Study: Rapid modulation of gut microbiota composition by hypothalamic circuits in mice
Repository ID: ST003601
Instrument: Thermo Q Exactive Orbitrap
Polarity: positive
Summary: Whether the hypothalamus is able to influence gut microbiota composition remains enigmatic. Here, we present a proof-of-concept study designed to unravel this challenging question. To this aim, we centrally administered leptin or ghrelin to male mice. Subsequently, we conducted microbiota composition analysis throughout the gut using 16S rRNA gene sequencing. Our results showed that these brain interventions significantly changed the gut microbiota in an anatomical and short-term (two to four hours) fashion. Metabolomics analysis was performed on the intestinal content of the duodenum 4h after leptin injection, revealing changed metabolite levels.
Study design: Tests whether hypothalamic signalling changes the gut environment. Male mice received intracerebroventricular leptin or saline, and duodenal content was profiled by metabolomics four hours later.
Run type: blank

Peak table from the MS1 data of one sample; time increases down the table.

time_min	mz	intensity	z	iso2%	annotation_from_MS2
11.72	144.982	5.4e6	-	-
11.72	83.058	4.2e5	-	-
11.83	81.045	1.9e7	1	1
11.83	105.042	9.9e6	1	-	C4H6N2Na+
11.83	130.159	1.3e6	-	-
11.83	84.057	4.9e5	-	-
11.88	83.060	6.0e7	1	-
11.88	158.964	1.2e6	1	-
11.88	226.951	1.2e6	1	2
11.88	243.941	3.6e5	-	-
11.88	294.939	3.5e5	1	-
11.93	90.977	1.1e6	-	-
11.99	107.967	6.9e5	-	-
11.99	175.954	3.9e5	-	-
12.09	105.042	8.1e6	-	-	C4H6N2Na+
12.09	146.980	2.1e6	-	-
12.09	84.057	4.7e5	-	-
12.09	83.058	4.2e5	-	-
12.15	81.045	1.8e7	-	-	C4H5N2+
12.31	81.045	1.8e7	-	-
12.31	108.068	5.0e5	-	-
12.36	79.029	6.3e5	-	-
12.57	74.097	4.9e6	-	-
12.57	88.076	1.1e6	-	-	C4H10NO+
12.63	81.045	1.8e7	-	-	C4H5N2+
12.63	130.159	1.7e6	-	-
12.73	81.045	1.8e7	-	-
12.73	108.068	5.3e5	-	-
12.79	74.060	8.1e5	-	-
12.79	79.990	4.8e5	-	-
12.84	83.060	5.2e7	1	-
12.84	81.045	1.6e7	-	-
12.84	94.053	4.9e5	-	-
12.89	144.982	7.7e6	-	-
12.89	146.980	3.5e6	-	-
12.89	90.091	4.9e5	-	-
12.89	89.071	4.2e5	-	-
12.89	120.102	3.8e5	-	-
13.16	105.042	4.6e6	-	-	C4H6N2Na+
13.16	64.016	4.4e6	-	-
